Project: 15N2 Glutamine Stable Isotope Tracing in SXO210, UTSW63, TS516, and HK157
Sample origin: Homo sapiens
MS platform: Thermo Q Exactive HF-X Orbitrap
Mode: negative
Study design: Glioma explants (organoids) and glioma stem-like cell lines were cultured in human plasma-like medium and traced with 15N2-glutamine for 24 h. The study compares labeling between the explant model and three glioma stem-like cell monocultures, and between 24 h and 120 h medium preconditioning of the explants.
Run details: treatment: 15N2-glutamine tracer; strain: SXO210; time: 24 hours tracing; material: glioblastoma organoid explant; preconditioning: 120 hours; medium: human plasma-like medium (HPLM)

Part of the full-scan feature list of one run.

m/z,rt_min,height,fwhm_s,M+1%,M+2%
158.871,3.46,2.7e5,21,-,-
463.303,3.46,1.2e5,13,-,-
256.086,3.48,8.6e5,11,31,-
327.181,3.48,8.4e5,34,-,-
188.951,3.48,7.2e5,9,-,-
240.160,3.48,5.5e5,11,-,-
210.064,3.48,5.1e5,9,-,-
143.035,3.48,4.8e5,127,-,-
261.088,3.48,4.7e5,11,-,-
190.948,3.48,4.2e5,9,-,-
135.975,3.48,2.7e5,14,-,-
248.655,3.48,2.6e5,9,-,-
150.989,3.48,1.9e5,71,-,-
239.140,3.48,1.6e5,36,-,-
155.038,3.48,1.5e5,17,-,-
135.948,3.48,1.5e5,14,-,-
163.076,3.48,1.4e5,9,-,-
76.983,3.48,1.3e5,17,-,-
790.616,3.48,1.3e5,48,-,-
99.045,3.48,1.2e5,50,-,-
226.108,3.48,1.2e5,9,-,-
779.579,3.48,1.0e5,21,-,-
248.008,3.49,1.0e6,11,22,-
237.124,3.49,8.7e5,13,-,-
478.294,3.49,7.1e5,13,-,-
120.035,3.49,6.0e5,98,-,-
248.586,3.49,5.9e5,11,-,-
225.221,3.49,4.7e5,10,-,-
353.624,3.49,3.2e5,11,-,-
205.087,3.49,3.0e5,13,-,-
511.183,3.49,2.9e5,11,-,-
248.508,3.49,2.8e5,9,-,-
554.346,3.49,2.5e5,14,-,-
556.325,3.49,1.8e5,15,-,-
151.903,3.49,1.6e5,7,-,-
409.236,3.49,1.5e5,18,-,-
792.596,3.49,1.5e5,27,-,-
226.049,3.49,1.4e5,6,-,-
248.072,3.51,8.6e5,8,-,-
248.074,3.51,8.4e5,6,-,-
519.149,3.51,7.5e5,10,29,-
301.032,3.51,5.3e5,21,-,-
255.064,3.51,4.9e5,9,-,-
125.061,3.51,4.7e5,16,-,-
171.012,3.51,3.8e5,8,-,-
500.278,3.51,3.6e5,15,-,-
535.123,3.51,3.4e5,11,-,-
154.087,3.51,3.2e5,16,-,-
248.058,3.51,2.5e5,10,-,-
388.270,3.51,2.3e5,6,-,-
268.192,3.51,1.9e5,22,-,-
84.991,3.51,1.8e5,11,-,-
279.080,3.51,1.7e5,10,-,-
199.134,3.51,1.5e5,58,-,-
264.158,3.51,1.4e5,7,-,-
255.124,3.51,1.4e5,16,-,-
163.482,3.51,1.3e5,7,-,-
483.152,3.53,9.2e5,9,27,-
254.080,3.53,9.0e5,9,36,-
248.088,3.53,6.3e5,9,-,-
285.126,3.53,5.7e5,14,-,-
371.244,3.53,4.4e5,8,-,-
191.010,3.53,4.3e5,9,-,-
248.005,3.53,4.2e5,9,-,-
459.166,3.53,3.3e5,13,-,-
257.006,3.53,2.6e5,13,-,-
183.102,3.53,2.5e5,10,-,-
250.076,3.53,2.5e5,7,-,-
193.050,3.53,2.3e5,13,-,-
351.185,3.53,2.2e5,10,-,-
203.092,3.53,2.2e5,19,-,-
299.197,3.53,2.1e5,5,-,-
469.136,3.53,2.0e5,6,-,-
113.061,3.53,1.8e5,17,-,-
198.018,3.53,1.8e5,7,-,-
248.112,3.53,1.6e5,7,-,-
155.035,3.53,1.5e5,38,-,-
297.100,3.53,1.2e5,18,-,-
335.223,3.55,1.0e6,11,17,-
203.056,3.55,5.8e5,7,-,-
75.009,3.55,5.4e5,7,-,-
462.299,3.55,5.2e5,14,-,-
192.082,3.55,5.1e5,8,-,-
227.092,3.55,5.1e5,13,-,-
187.097,3.55,4.5e5,30,-,-
235.062,3.55,4.1e5,8,-,-
199.097,3.55,4.0e5,10,-,-
110.025,3.55,3.9e5,10,-,-
237.077,3.55,3.7e5,8,-,-
99.009,3.55,3.6e5,10,-,-
229.155,3.55,3.3e5,7,-,-
79.957,3.55,3.2e5,13,-,-
270.134,3.55,3.2e5,6,-,-
225.223,3.55,2.9e5,9,-,-
172.098,3.55,2.6e5,8,-,-
163.040,3.55,2.6e5,13,-,-
225.077,3.55,2.5e5,16,-,-
149.024,3.55,2.4e5,17,-,-
167.071,3.55,2.4e5,36,-,-
191.075,3.55,2.3e5,7,-,-
